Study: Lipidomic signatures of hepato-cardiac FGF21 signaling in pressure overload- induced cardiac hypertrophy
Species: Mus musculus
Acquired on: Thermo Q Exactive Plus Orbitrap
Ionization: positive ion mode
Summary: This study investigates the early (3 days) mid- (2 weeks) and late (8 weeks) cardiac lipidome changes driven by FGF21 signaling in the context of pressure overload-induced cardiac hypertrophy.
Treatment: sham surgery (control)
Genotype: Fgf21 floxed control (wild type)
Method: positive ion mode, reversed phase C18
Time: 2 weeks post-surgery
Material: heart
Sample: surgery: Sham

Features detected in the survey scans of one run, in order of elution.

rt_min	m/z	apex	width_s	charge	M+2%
6.38	805.8083	5.9e5	13	-	-
6.38	721.5864	5.3e5	4	-	-
6.38	1476.0939	2.9e5	5	-	-
6.41	1238.3093	3.6e5	15	-	-
6.42	718.5363	4.9e5	9	1	-
6.42	781.5570	3.5e5	9	-	-
6.44	566.2870	1.3e5	5	-	-
6.45	829.5527	2.1e6	11	1	-
6.45	844.5207	3.9e5	9	-	-
6.45	1409.1002	1.9e5	3	-	-
6.45	776.5233	1.8e5	5	-	-
6.45	195.1222	1.7e5	5	-	-
6.45	388.2530	1.6e5	6	-	-
6.45	204.8527	1.6e5	11	-	-
6.47	778.5742	1.6e6	9	1	13
6.47	725.5560	2.7e5	5	-	-
6.47	821.5867	2.5e5	9	-	-
6.47	1413.0688	1.8e5	4	-	-
6.47	334.1851	7.8e4	13	-	-
6.49	809.5588	2.1e6	6	1	-
6.49	728.5200	2.9e5	7	1	-
6.49	817.5913	1.9e5	8	-	-
6.50	746.5119	1.1e6	8	1	14
6.50	790.5385	1.0e6	9	1	14
6.50	722.5099	3.6e5	8	1	-
6.50	204.8546	2.3e5	6	-	-
6.50	577.5178	2.0e5	9	-	-
6.50	170.1729	9.8e4	18	-	-
6.52	224.1275	1.2e6	9	-	-
6.52	909.4916	1.5e5	7	-	-
6.52	204.9770	1.2e5	8	-	-
6.52	214.2273	1.2e5	17	-	-
6.52	195.1376	9.4e4	16	-	-
6.52	842.6040	9.0e4	11	-	-
6.52	176.1278	8.5e4	5	-	-
6.52	170.0960	7.8e4	16	-	-
6.53	770.5690	2.9e6	23	1	12
6.53	854.5637	1.5e6	11	1	15
6.53	171.1488	6.8e5	53	-	-
6.53	828.5317	3.2e5	7	1	-
6.53	776.5787	2.2e5	7	-	-
6.53	698.5574	1.8e5	6	1	-
6.53	890.6145	1.6e5	12	-	-
6.53	717.5705	1.5e5	5	-	-
6.53	482.4041	1.5e5	15	-	-
6.53	870.5397	1.4e5	9	-	-
6.53	528.4098	1.4e5	38	-	-
6.53	848.6119	1.3e5	9	-	-
6.53	1250.8144	1.2e5	8	2	-
6.53	803.5794	1.1e5	11	-	-
6.53	282.2783	1.0e5	17	-	-
6.53	230.2472	9.0e4	16	-	-
6.53	173.2009	8.3e4	16	-	-
6.55	840.5524	6.5e5	9	1	30
6.55	752.5207	4.0e5	8	1	-
6.55	212.2116	1.8e5	18	-	-
6.55	178.1587	1.6e5	18	-	-
6.55	195.1223	1.6e5	6	-	-
6.55	184.1805	1.4e5	19	-	-
6.55	780.5827	1.1e5	9	-	-
6.55	286.3096	1.0e5	15	-	-
6.55	204.9826	8.8e4	9	-	-
6.55	302.3046	8.6e4	7	-	-
6.55	496.4198	7.7e4	15	-	-
6.57	690.5438	2.4e5	13	1	-
6.57	283.1743	1.4e5	19	-	-
6.57	169.0855	1.2e5	15	-	-
6.57	329.0042	1.1e5	4	-	-
6.57	348.3252	8.7e4	13	-	-
6.58	890.6372	9.9e5	12	1	17
6.58	167.1539	9.6e5	42	-	-
6.58	923.6477	3.3e5	14	1	-
6.58	751.5709	2.6e5	8	1	-
6.58	388.2683	8.6e4	11	-	-
6.58	719.5428	7.9e4	10	-	-
6.58	540.4460	7.8e4	13	-	-
6.59	651.5340	9.4e5	23	1	11
6.59	774.5440	4.5e5	7	-	-
6.59	846.5618	1.5e5	13	-	-
6.59	865.6038	1.1e5	14	-	-
6.59	179.1062	1.0e5	20	-	-
6.59	715.5084	8.6e4	7	-	-
6.59	227.1272	8.6e4	13	-	-
6.59	748.5409	8.3e4	8	-	-
6.61	876.6211	1.9e5	9	-	-
6.61	937.6633	1.6e5	9	-	-
6.61	318.1903	1.2e5	15	-	-
6.61	156.1380	8.8e4	17	-	-
6.61	211.1324	7.8e4	14	-	-
6.62	659.4913	1.2e6	9	2	-
6.62	793.5931	7.0e5	17	1	-
6.62	439.9959	5.3e5	9	3	-
6.62	661.5274	3.0e5	9	1	-
6.62	793.7207	1.6e5	13	-	-
6.62	816.5536	1.5e5	10	-	-
6.62	362.2163	1.0e5	15	-	-
6.62	360.2371	9.8e4	8	-	-
6.62	704.5160	8.0e4	4	-	-
6.64	171.1852	8.8e5	26	1	-
6.64	858.5227	7.1e5	10	1	20
6.64	804.5912	2.8e5	15	-	-
6.64	864.6008	2.0e5	15	-	-
6.64	1317.9745	2.0e5	8	1	46
6.64	240.2428	1.5e5	14	-	-
6.64	702.5068	1.2e5	8	-	-
6.64	372.2219	8.0e4	15	-	-
6.65	194.1172	4.2e5	10	-	-
6.65	850.6047	3.6e5	10	1	-
6.65	195.1224	1.8e5	17	-	-
6.65	344.2269	1.7e5	17	-	-
6.65	831.5540	1.7e5	14	-	-
6.65	513.8418	1.4e5	7	-	-
6.65	791.7099	1.3e5	8	-	-
6.65	939.6766	1.2e5	13	-	-
6.65	894.5470	9.5e4	6	-	-
6.65	589.5179	9.1e4	13	-	-
6.65	430.3880	7.7e4	9	-	-
6.67	911.5742	4.6e5	15	-	-
6.67	536.1648	3.7e5	8	1	41
6.67	510.4874	1.4e5	5	-	-
6.67	492.4765	1.1e5	8	-	-
6.67	290.2681	1.0e5	14	-	-
6.67	346.2215	1.0e5	10	-	-
6.67	242.2835	9.8e4	24	-	-
6.67	502.3153	9.8e4	12	-	-
6.67	570.4567	9.2e4	18	-	-
6.67	500.3702	7.8e4	13	-	-
6.67	425.4900	7.7e4	15	-	-
6.67	318.3147	7.7e4	12	-	-
6.69	792.5537	2.4e6	8	1	-
6.69	734.5124	2.0e6	9	1	15
6.69	224.1276	1.8e6	13	1	-
6.69	909.5450	5.7e5	8	1	33
6.69	752.5583	5.1e5	9	1	-
6.69	754.5360	4.2e5	8	1	-
6.69	740.5574	2.9e5	14	1	-
6.69	716.5590	1.8e5	11	-	-
6.69	774.5329	1.6e5	6	-	-
6.69	989.6866	1.4e5	6	-	-
6.69	814.5731	1.4e5	9	-	-
6.69	438.3780	1.3e5	18	-	-
6.69	161.1069	1.3e5	26	-	-
6.69	158.1536	1.2e5	20	-	-
6.69	862.5572	1.2e5	6	1	-
6.69	819.5719	1.1e5	8	-	-
6.69	222.1120	1.1e5	14	-	-
6.69	167.1175	1.1e5	16	-	-
6.69	226.1795	9.9e4	17	-	-
6.71	169.1695	7.6e5	14	-	-
6.71	790.6058	7.0e5	8	1	-
6.71	932.6205	6.3e5	8	1	-
6.71	1464.0970	5.3e5	11	1	-
6.71	946.6371	4.1e5	8	1	-
6.71	818.6035	3.4e5	10	1	-
6.71	747.6003	3.1e5	6	1	-
6.71	645.5445	3.0e5	6	-	-
6.71	974.6676	2.6e5	8	-	-
6.74	887.5417	1.6e6	8	1	11
6.74	341.3040	5.1e5	8	-	-
6.74	884.6144	3.7e5	16	1	-
6.74	361.2727	2.8e5	13	-	-
6.74	872.6796	2.6e5	7	-	-
6.74	583.3234	2.5e5	6	-	-
6.74	391.2833	2.1e5	117	-	-
6.78	858.5799	1.5e6	10	1	10
6.78	840.6212	1.3e6	17	1	-
6.78	1496.0652	1.2e6	10	1	36
6.78	787.5042	3.7e5	14	-	-
6.78	778.5381	3.1e5	12	1	-
6.78	912.5780	2.5e5	20	-	-
6.78	958.6295	2.5e5	8	-	-
6.78	604.7629	2.1e5	12	-	-
6.78	879.6553	2.0e5	9	-	-
6.78	274.1641	9.0e4	15	-	-
6.81	851.6256	1.4e6	9	1	18
6.81	653.5498	7.9e5	9	1	-
6.81	624.4734	4.5e5	9	-	-
6.81	840.5730	4.4e5	10	1	-
6.81	798.5389	4.1e5	11	1	-
6.81	781.8512	3.5e5	7	-	-
6.81	826.6057	3.4e5	13	-	-
6.81	913.5778	2.9e5	7	-	-
6.81	658.5400	2.2e5	32	-	-
6.81	193.6157	2.1e5	5	-	-
6.81	191.2554	2.1e5	5	-	-
6.81	193.4912	1.9e5	9	-	-
6.81	392.2867	1.1e5	14	-	-
6.81	193.6122	1.0e5	6	-	-
6.83	865.6405	9.3e5	9	-	-
6.83	193.3661	7.5e5	8	-	-
6.83	930.6042	5.7e5	9	1	-
6.83	195.7638	4.4e5	9	-	-
6.83	193.3635	4.3e5	8	-	-
6.83	193.4892	3.9e5	8	-	-
6.83	193.4935	3.1e5	9	-	-
6.83	782.8514	2.9e5	10	-	-
6.83	193.4867	2.5e5	9	-	-
6.83	226.1196	2.2e5	10	-	-
6.83	850.5580	2.0e5	17	-	-
6.83	755.6059	1.7e5	9	-	-
6.83	432.2795	1.6e5	20	-	-
6.85	790.5697	2.2e6	9	1	-
6.85	195.7664	7.4e5	8	-	-
6.85	786.5017	6.9e5	13	-	-
6.85	624.4851	2.9e5	8	-	-
6.85	396.3311	1.4e5	25	-	-
6.85	484.3835	1.4e5	40	-	-
6.85	189.2327	1.1e5	10	-	-
6.86	623.4777	3.8e5	8	-	-
6.86	783.2867	2.9e5	9	-	-
6.86	800.5782	2.9e5	11	-	-
6.86	728.5228	2.6e5	10	-	-
6.86	623.4600	2.6e5	15	-	-
6.86	419.3146	1.7e5	47	-	-
6.86	189.2346	1.3e5	11	-	-
6.86	496.4197	9.8e4	11	-	-
6.88	760.5286	1.0e6	10	1	-
6.88	1486.0232	4.7e5	8	1	-
6.88	866.6239	4.6e5	5	-	-
6.88	818.5653	3.4e5	17	1	-
6.88	842.6273	2.5e5	18	-	-
6.88	820.5218	2.1e5	9	-	-
6.88	198.8514	1.4e5	5	-	-
6.89	804.5492	1.9e6	11	1	-
6.89	551.5025	7.0e5	10	1	-
6.89	680.4606	2.1e5	4	-	-
6.89	198.9742	1.3e5	7	-	-
6.89	175.1226	1.0e5	9	-	-
6.91	198.8534	2.3e5	8	-	-
6.91	153.1383	1.6e5	49	-	-
6.91	198.9817	1.2e5	7	-	-
6.93	768.5916	8.5e5	12	1	18
6.93	740.5433	3.0e5	8	-	-
6.93	797.5855	2.7e5	21	-	-
6.93	383.3660	2.5e5	7	-	-
6.93	664.4909	2.2e5	6	-	-
6.93	318.1902	9.0e4	10	-	-
6.96	863.5639	1.1e6	8	1	-
6.96	536.5030	6.1e5	8	1	-
6.96	518.4922	4.2e5	6	-	-
6.96	567.9103	2.8e5	9	2	-
6.96	464.8298	1.7e5	9	-	-
6.96	158.1536	1.6e5	50	-	-
6.96	526.4308	1.6e5	85	-	-
6.96	438.3778	1.4e5	14	-	-
6.96	196.6335	1.2e5	6	-	-
6.99	742.5743	2.9e6	11	1	9
6.99	880.5900	2.4e6	8	1	-
6.99	774.5428	1.6e6	9	1	-
6.99	877.6401	1.1e6	9	1	-
6.99	812.5179	9.7e5	9	1	-
6.99	866.6372	6.6e5	8	1	-
6.99	880.5677	3.4e5	9	-	-
6.99	1487.1467	2.4e5	7	1	-
6.99	718.5937	2.2e5	10	-	-
6.99	313.2728	2.1e5	18	-	-
6.99	752.5228	2.0e5	11	-	-
6.99	344.2269	1.3e5	8	-	-
7.02	649.5184	2.8e6	9	1	-
7.02	700.5720	1.4e6	7	1	12
7.02	736.5849	6.6e5	10	1	-
7.02	891.6582	5.6e5	9	1	-
7.02	339.2885	4.4e5	9	-	-
7.02	682.5613	4.2e5	9	-	-
7.02	754.5749	3.4e5	13	-	-
7.02	928.6520	3.1e5	12	2	-
7.02	755.5803	3.0e5	9	-	-
7.02	650.4876	2.4e5	11	-	-
7.02	415.2105	2.4e5	27	-	-
7.02	269.2103	9.7e4	11	-	-
7.05	750.5360	1.3e6	18	1	-
7.05	659.4914	3.7e5	12	2	-
7.05	371.3147	1.7e5	108	-	-
7.07	1490.1126	5.6e5	16	1	39
7.07	1463.1499	4.8e5	7	1	50
7.07	619.4379	3.9e5	14	3	-
7.07	195.7414	1.2e5	5	-	-
7.08	445.3666	4.3e5	13	1	-
7.08	828.6529	2.9e5	8	-	-
7.08	649.4833	2.6e5	18	-	-
7.08	193.5763	1.7e5	8	-	-
7.08	195.7433	1.4e5	8	-	-
7.08	465.5817	1.3e5	10	-	-
7.10	836.6053	1.2e6	24	1	-
7.10	193.5797	5.2e5	9	-	-
7.10	185.0763	4.8e5	8	-	-
7.10	757.8780	3.5e5	8	-	-
7.10	193.5773	2.9e5	10	-	-
7.10	771.5891	2.9e5	9	-	-
7.10	759.2521	2.8e5	11	-	-
7.10	680.5243	2.2e5	8	-	-
7.10	193.7067	1.6e5	9	-	-
7.10	168.1015	8.9e4	13	-	-
7.13	189.7657	7.6e5	9	-	-
7.13	193.7010	3.1e5	10	-	-
7.13	189.7632	3.1e5	9	-	-
7.13	833.5691	2.8e5	9	-	-
7.13	802.6035	2.3e5	14	-	-
7.13	193.7087	1.7e5	8	-	-
7.13	193.6983	1.6e5	9	-	-
7.13	193.8302	1.2e5	6	-	-
7.13	214.2274	1.0e5	72	-	-
7.19	838.5577	2.4e6	16	1	20
7.19	517.8832	2.3e5	7	2	-
7.19	1166.3083	2.0e5	6	-	-
7.19	758.3315	1.6e5	7	-	-
7.19	614.4837	9.1e4	73	-	-
7.21	690.5070	1.7e6	8	1	-
7.21	816.6193	1.0e6	15	1	-
7.21	433.3285	3.9e5	7	2	-
7.21	165.0907	2.5e5	9	-	-
7.21	338.3408	2.0e5	77	-	-
7.21	848.6279	1.9e5	10	-	-
7.21	180.1379	1.3e5	9	-	-
7.22	430.3803	2.6e6	7	1	-
7.22	429.3718	2.4e6	8	-	-
7.22	724.5278	1.9e6	9	1	-
7.22	698.5115	4.4e5	10	1	-
7.22	796.5228	3.8e5	13	1	-
7.22	884.6150	3.0e5	10	-	-
7.22	199.1801	2.8e5	15	-	-
7.22	768.5495	2.6e5	7	1	-
7.22	1482.0846	2.0e5	7	1	-
7.22	517.4849	1.3e5	4	-	-
7.22	399.3461	8.4e4	52	-	-
7.24	850.5572	7.2e5	14	1	-
7.24	710.5110	5.5e5	9	1	-
7.25	865.6487	3.2e5	9	1	-
7.25	867.5642	3.0e5	10	1	-
7.25	1475.1492	2.3e5	8	1	40
7.25	605.3149	1.4e5	6	-	-
7.25	850.5406	1.0e5	9	-	-
7.27	816.5525	1.9e6	8	1	16
7.27	867.5843	1.8e6	13	1	-
7.27	1498.0819	6.1e5	8	1	-
7.27	937.6623	2.4e5	11	1	-
7.27	895.6156	1.8e5	8	-	-
7.27	195.1223	1.5e5	9	-	-
7.27	781.6215	1.0e5	7	-	-
7.27	542.5653	1.0e5	20	-	-
7.27	909.6308	9.9e4	9	-	-
7.27	680.5247	7.9e4	6	-	-
7.29	651.5344	1.5e6	13	1	13
7.29	783.5568	1.4e6	10	-	-
7.29	748.5860	1.7e5	10	-	-
7.29	739.5730	1.3e5	10	-	-
7.29	852.5637	1.1e5	9	-	-
7.31	843.5680	2.9e5	13	-	-
7.31	824.5776	1.8e5	8	1	-
7.31	558.7185	1.7e5	19	3	-
7.31	833.5680	9.6e4	7	-	-
7.31	785.2982	8.1e4	6	-	-
7.31	842.5462	7.8e4	8	-	-
7.33	1480.0344	1.4e6	7	1	51
7.33	599.5026	7.0e5	7	1	-
7.33	827.6256	2.9e5	8	-	-
7.33	878.6368	2.1e5	15	1	-
7.33	426.8085	1.3e5	7	-	-
7.33	755.5407	1.1e5	9	-	-
7.33	192.8521	1.1e5	9	-	-
7.33	761.5144	1.1e5	6	-	-
7.33	282.2785	9.0e4	70	-	-
7.33	794.5650	8.4e4	6	-	-
7.35	169.1696	7.6e5	7	-	-
7.35	774.5439	2.6e5	14	-	-
7.35	731.6069	1.9e5	9	-	-
7.35	841.6396	1.8e5	8	-	-
7.35	776.5528	1.7e5	15	-	-
7.35	616.4629	1.1e5	63	-	-
7.35	196.2700	1.1e5	6	-	-
7.35	829.6238	8.6e4	14	-	-
7.35	193.1220	7.9e4	64	-	-
7.36	690.5429	8.4e5	9	1	10
7.36	762.5041	6.3e5	9	1	-
7.36	171.1488	6.1e5	33	-	-
7.36	842.5655	4.4e5	13	-	-
7.36	749.6163	3.8e5	9	1	-
7.36	762.6002	3.2e5	8	1	-
7.36	730.5750	2.6e5	13	1	-
7.36	767.5778	2.1e5	5	-	-
7.36	610.5761	1.7e5	7	-	-
7.36	240.2428	1.4e5	31	-	-
7.36	723.5147	1.4e5	15	-	-
7.36	1255.7861	1.2e5	8	-	-
7.36	329.0043	1.1e5	44	-	-
7.36	556.4412	1.1e5	5	-	-
7.36	783.8612	1.0e5	8	-	-
7.36	754.5375	8.9e4	15	-	-
7.38	788.5425	2.3e6	12	1	-
7.38	603.5341	1.7e6	24	1	-
7.38	852.6090	4.1e5	10	1	15
7.38	195.1223	1.6e5	5	-	-
7.38	283.1744	1.5e5	26	-	-
7.38	152.0704	1.4e5	67	-	-
7.38	1489.0427	1.0e5	8	1	-
7.38	659.5438	8.0e4	35	-	-
7.38	195.1376	7.7e4	26	-	-
7.39	171.1852	8.1e5	9	-	-
7.39	822.5395	2.2e5	7	1	-
7.39	837.0713	1.4e5	17	1	-
